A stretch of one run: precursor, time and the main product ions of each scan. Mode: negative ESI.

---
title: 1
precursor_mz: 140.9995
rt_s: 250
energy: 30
peaks:
  75.7131: 100

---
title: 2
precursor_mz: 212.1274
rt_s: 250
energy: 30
peaks:
  92.0489: 29
  134.0267: 4
  136.0423: 21
  140.9997: 30
  146.0958: 46
  148.1116: 100
  156.0108: 19

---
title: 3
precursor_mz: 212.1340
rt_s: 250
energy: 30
peaks:
  92.0489: 36
  136.0422: 23
  140.9999: 36
  146.0959: 51
  148.1116: 100
  156.0110: 21

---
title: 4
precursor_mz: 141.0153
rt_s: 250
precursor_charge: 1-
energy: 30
peaks:
  73.0984: 87
  73.1027: 100
  76.0829: 100
  98.9550: 91

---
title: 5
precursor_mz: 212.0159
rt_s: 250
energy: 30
peaks:
  92.0490: 34
  134.0265: 8
  136.0422: 22
  140.9998: 31
  146.0959: 45
  148.1116: 100
  156.0110: 21

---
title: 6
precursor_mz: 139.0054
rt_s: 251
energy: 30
peaks:
  80.6918: 7
  96.9585: 100
  128.6557: 8
  139.0058: 30

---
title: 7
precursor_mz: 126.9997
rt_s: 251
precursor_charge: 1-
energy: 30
peaks:
  71.5933: 81
  100.9506: 100

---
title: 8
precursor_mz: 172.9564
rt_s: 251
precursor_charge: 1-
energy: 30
peaks:
  76.9683: 2
  154.9457: 100
  154.9767: 1
  172.9564: 20

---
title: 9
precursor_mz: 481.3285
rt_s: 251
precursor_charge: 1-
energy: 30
peaks:
  82.0880: 77
  145.1495: 82
  203.2030: 90
  203.2216: 85
  294.8037: 86
  381.2427: 80
  391.2325: 100

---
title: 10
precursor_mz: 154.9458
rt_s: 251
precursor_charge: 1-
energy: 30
peaks:
  72.9914: 2
  154.9458: 100

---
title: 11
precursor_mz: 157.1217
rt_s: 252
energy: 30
peaks:
  75.0070: 7
  93.0522: 12
  96.9744: 4
  98.9375: 17
  113.9246: 60
  157.1217: 100

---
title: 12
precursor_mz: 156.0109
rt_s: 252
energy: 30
peaks:
  78.9717: 1
  79.9796: 3
  92.0489: 48
  156.0109: 100

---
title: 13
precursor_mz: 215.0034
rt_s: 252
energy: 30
peaks:
  92.0486: 3
  93.0523: 3
  138.0376: 3
  139.0411: 2
  142.9951: 2
  143.9985: 6
  147.0991: 12
  149.1149: 30
  154.9456: 100
  159.0092: 2
  172.9561: 16
  176.9478: 2
  196.9922: 10

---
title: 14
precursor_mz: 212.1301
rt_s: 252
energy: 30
peaks:
  92.0489: 29
  134.0265: 5
  136.0420: 27
  140.9998: 34
  146.0957: 49
  148.1115: 100
  156.0110: 21

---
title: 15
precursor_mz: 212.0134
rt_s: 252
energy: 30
peaks:
  92.0489: 28
  134.0266: 5
  136.0420: 23
  140.9998: 36
  146.0959: 46
  148.1115: 100
  156.0107: 20
  212.0101: 5

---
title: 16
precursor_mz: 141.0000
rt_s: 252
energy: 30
peaks:
  70.9383: 87
  78.8748: 98
  133.9310: 100

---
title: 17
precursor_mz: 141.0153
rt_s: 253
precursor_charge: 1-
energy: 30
peaks:
  74.7206: 92
  135.9160: 100
  141.0182: 95

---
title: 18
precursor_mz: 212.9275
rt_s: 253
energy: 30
peaks:
  92.0490: 14
  93.0522: 20
  136.0419: 15
  137.0457: 9
  141.0001: 15
  142.0036: 21
  147.0992: 48
  148.1116: 8
  149.1150: 100
  156.0107: 10
  157.0140: 13

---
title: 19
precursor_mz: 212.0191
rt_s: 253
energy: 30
peaks:
  92.0490: 31
  134.0267: 6
  136.0421: 25
  140.9999: 33
  146.0958: 47
  148.1116: 100
  156.0110: 21

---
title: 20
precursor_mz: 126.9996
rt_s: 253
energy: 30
peaks:
  71.8633: 91
  79.9628: 100

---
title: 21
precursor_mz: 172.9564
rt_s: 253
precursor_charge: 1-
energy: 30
peaks:
  76.9683: 2
  154.9457: 100
  154.9762: 1
  172.9564: 21

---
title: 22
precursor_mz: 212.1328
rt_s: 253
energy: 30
peaks:
  92.0490: 31
  136.0421: 22
  140.9999: 34
  146.0960: 51
  148.1116: 100
  156.0110: 20

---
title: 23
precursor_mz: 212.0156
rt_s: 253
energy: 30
peaks:
  92.0490: 31
  134.0260: 5
  136.0423: 24
  140.9998: 30
  146.0959: 46
  148.1115: 100
  156.0108: 22

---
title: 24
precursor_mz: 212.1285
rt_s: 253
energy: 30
peaks:
  92.0489: 32
  134.0262: 6
  136.0422: 24
  140.9999: 37
  146.0959: 49
  148.1116: 100
  156.0108: 23

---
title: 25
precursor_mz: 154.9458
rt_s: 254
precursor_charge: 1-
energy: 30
peaks:
  72.9913: 4
  154.9457: 100

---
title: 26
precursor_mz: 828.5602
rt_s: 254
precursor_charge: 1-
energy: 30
peaks:
  78.9572: 17
  89.8715: 4
  152.9945: 19
  193.0576: 3
  223.0010: 4
  241.0107: 35
  241.2160: 56
  275.9121: 3
  288.2914: 60
  315.8461: 3
  377.2085: 8
  463.6539: 4
  490.8702: 4
  539.2581: 8
  828.5622: 100

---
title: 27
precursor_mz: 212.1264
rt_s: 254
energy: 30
peaks:
  92.0489: 31
  136.0422: 22
  140.9998: 33
  146.0959: 46
  148.1116: 100
  156.0108: 22
  212.1231: 5

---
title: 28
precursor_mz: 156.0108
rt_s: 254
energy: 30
peaks:
  78.9718: 2
  79.9794: 3
  92.0490: 44
  156.0109: 100

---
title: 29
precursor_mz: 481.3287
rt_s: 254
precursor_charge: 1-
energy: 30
peaks:
  168.0801: 47
  203.2119: 67
  270.0404: 51
  358.7948: 56
  366.2705: 55
  391.2324: 100

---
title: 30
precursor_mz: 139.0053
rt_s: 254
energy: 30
peaks:
  78.4721: 4
  96.9585: 100
  117.8648: 4
  139.0051: 31

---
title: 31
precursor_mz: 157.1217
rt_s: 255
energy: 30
peaks:
  75.0070: 4
  93.0523: 12
  96.9745: 4
  98.9374: 14
  113.9246: 67
  157.1218: 100

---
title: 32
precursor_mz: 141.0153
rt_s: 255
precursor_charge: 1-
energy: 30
peaks:
  77.8645: 82
  94.7237: 100
  104.5615: 97

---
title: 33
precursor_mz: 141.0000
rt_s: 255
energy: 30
peaks:
  74.4274: 86
  126.2897: 100

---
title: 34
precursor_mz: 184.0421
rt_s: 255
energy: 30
peaks:
  76.9687: 2
  94.9792: 3
  166.0313: 9
  174.8622: 2
  184.0421: 100

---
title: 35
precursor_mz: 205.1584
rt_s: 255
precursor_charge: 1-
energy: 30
peaks:
  203.2021: 2
  205.1584: 100

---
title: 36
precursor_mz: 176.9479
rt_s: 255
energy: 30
peaks:
  94.9790: 10
  156.9415: 100
  158.9373: 12
  174.9528: 2
  176.9479: 20

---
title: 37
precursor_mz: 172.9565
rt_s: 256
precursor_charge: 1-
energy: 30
peaks:
  76.9684: 2
  154.9152: 1
  154.9458: 100
  172.9564: 20

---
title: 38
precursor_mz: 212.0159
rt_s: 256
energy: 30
peaks:
  92.0490: 31
  134.0266: 6
  136.0420: 21
  140.9999: 33
  146.0959: 51
  148.1116: 100
  156.0108: 21

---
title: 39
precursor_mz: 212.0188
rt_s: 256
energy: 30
peaks:
  92.0489: 32
  134.0264: 5
  136.0422: 23
  140.9999: 37
  146.0959: 47
  148.1115: 100
  156.0108: 22

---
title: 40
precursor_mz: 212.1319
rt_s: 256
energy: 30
peaks:
  92.0489: 34
  134.0264: 4
  136.0422: 24
  140.9999: 32
  146.0959: 44
  148.1115: 100
  156.0110: 20
  212.1350: 8

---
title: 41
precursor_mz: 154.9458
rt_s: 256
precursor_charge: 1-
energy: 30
peaks:
  72.9914: 3
  154.9457: 100

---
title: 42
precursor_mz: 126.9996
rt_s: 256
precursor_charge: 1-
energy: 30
peaks:
  89.0320: 100

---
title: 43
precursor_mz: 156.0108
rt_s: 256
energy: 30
peaks:
  78.9718: 2
  79.9795: 4
  92.0489: 48
  108.8503: 1
  156.0109: 100

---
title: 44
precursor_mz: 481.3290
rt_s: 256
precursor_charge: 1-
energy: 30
peaks:
  272.2333: 65
  304.1791: 53
  383.9316: 66
  391.2345: 100

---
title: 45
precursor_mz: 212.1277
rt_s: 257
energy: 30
peaks:
  92.0489: 30
  134.0268: 5
  136.0422: 25
  140.9997: 33
  146.0959: 46
  148.1115: 100
  156.0110: 20
  197.0520: 7

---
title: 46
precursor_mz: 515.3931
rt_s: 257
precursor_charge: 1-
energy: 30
peaks:
  105.0499: 82
  171.8706: 96
  203.2140: 100
  339.0164: 84
  495.7330: 96

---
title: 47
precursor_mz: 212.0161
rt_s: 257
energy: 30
peaks:
  92.0489: 32
  134.0265: 6
  136.0422: 23
  140.9998: 31
  146.0958: 46
  148.1116: 100
  156.0110: 22
  197.2036: 6

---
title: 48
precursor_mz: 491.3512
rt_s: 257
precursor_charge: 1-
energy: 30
peaks:
  203.2170: 100
  292.1384: 73
  295.8157: 82
  376.8067: 90
  391.7165: 85
  481.1344: 86

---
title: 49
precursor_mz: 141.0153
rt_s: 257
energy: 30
peaks:
  83.8390: 85
  88.8861: 88
  98.1367: 100
  116.6610: 82
  126.9921: 100

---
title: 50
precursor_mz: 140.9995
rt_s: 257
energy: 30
peaks:
  97.7476: 100
  119.5256: 100

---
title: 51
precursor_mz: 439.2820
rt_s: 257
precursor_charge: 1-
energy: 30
peaks:
  80.0765: 69
  105.9596: 69
  201.8353: 100
  335.3284: 70

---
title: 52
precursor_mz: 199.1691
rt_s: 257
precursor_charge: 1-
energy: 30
peaks:
  82.0214: 1
  137.8431: 1
  199.1690: 100

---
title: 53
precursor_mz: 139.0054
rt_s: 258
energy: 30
peaks:
  96.9585: 100
  106.7723: 4
  139.0055: 32

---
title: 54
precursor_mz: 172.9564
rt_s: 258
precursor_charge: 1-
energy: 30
peaks:
  76.9683: 2
  154.9458: 100
  154.9762: 1
  172.9564: 20

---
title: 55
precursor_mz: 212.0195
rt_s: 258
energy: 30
peaks:
  92.0489: 27
  134.0268: 5
  136.0420: 26
  140.9998: 32
  146.0959: 55
  148.1116: 100
  156.0109: 21

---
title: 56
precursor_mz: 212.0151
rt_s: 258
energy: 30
peaks:
  92.0490: 36
  134.0268: 5
  136.0422: 22
  141.0000: 36
  146.0959: 53
  148.1116: 100
  156.0111: 21
  197.1420: 7

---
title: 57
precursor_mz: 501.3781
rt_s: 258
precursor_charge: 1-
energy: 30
peaks:
  70.4025: 82
  71.6071: 81
  85.2072: 86
  136.5342: 93
  138.6554: 100
  148.5149: 76
  354.8683: 93

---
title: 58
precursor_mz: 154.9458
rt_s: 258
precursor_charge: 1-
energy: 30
peaks:
  72.9913: 2
  154.9458: 100

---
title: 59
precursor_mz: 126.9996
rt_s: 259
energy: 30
peaks:
  126.9033: 100

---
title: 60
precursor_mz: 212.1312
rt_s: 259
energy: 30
peaks:
  92.0490: 26
  134.0263: 6
  136.0422: 23
  140.9998: 31
  146.0958: 47
  148.1116: 100
  156.0110: 26
  212.1307: 7

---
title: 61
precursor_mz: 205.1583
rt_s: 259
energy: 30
peaks:
  84.3720: 2
  109.2283: 2
  112.3905: 2
  139.9138: 2
  142.2159: 2
  146.6816: 2
  205.1585: 100

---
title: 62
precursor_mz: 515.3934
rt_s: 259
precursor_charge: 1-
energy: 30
peaks:
  159.1952: 70
  206.1200: 71
  253.0193: 75
  280.9139: 70
  304.1935: 100

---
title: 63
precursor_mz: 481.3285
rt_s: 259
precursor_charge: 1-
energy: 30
peaks:
  85.9398: 73
  204.0276: 85
  236.7767: 83
  299.1131: 85
  391.2289: 100
  412.8602: 80

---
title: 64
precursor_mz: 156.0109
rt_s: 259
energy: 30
peaks:
  78.9717: 2
  79.9794: 3
  92.0490: 44
  134.1633: 1
  156.0109: 100

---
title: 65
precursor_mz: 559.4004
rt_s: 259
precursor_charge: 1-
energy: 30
peaks:
  71.0507: 18
  102.9634: 18
  117.0352: 19
  199.1693: 100
  319.0451: 20
  366.0282: 24

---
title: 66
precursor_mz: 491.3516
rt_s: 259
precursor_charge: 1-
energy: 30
peaks:
  92.8883: 92
  109.9328: 80
  259.0909: 100
  331.2654: 100

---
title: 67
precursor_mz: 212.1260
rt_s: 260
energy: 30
peaks:
  92.0490: 30
  136.0421: 27
  140.9999: 32
  146.0959: 50
  148.1116: 100
  156.0109: 21
  212.1232: 11

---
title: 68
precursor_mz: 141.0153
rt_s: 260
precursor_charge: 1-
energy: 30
peaks:
  74.0462: 68
  77.8877: 89
  80.9957: 94
  89.0748: 86
  92.1191: 67
  97.9147: 100
  98.8691: 74
  99.9255: 85
  117.8884: 72
  128.0075: 95
  130.8441: 69
  136.9093: 74

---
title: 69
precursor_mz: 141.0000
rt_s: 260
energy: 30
peaks:
  75.2106: 100

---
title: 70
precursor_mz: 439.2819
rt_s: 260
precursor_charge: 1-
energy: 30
peaks:
  76.9577: 7
  83.0486: 100
  175.0008: 10
  201.8399: 14

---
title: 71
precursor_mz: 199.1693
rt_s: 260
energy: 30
peaks:
  198.9525: 3
  199.0607: 5
  199.1350: 3
  199.1690: 100

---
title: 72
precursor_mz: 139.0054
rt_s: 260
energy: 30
peaks:
  96.9585: 100
  98.2703: 3
  126.7738: 4
  133.2108: 4
  139.0051: 34

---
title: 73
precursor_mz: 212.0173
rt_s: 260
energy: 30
peaks:
  92.0490: 32
  136.0423: 24
  140.9999: 31
  146.0960: 44
  148.1116: 100
  156.0110: 18

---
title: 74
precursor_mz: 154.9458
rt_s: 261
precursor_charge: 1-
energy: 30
peaks:
  72.9913: 2
  85.0947: 1
  154.9458: 100

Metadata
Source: Homo sapiens
Instrument: Thermo Q Exactive Plus Orbitrap
Preparation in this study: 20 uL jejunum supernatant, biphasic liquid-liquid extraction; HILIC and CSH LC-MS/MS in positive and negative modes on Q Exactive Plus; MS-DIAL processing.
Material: jejunum lumen supernatant
Method: CSH, negative mode
Time: time point 3
This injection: factor: Time point 3
Data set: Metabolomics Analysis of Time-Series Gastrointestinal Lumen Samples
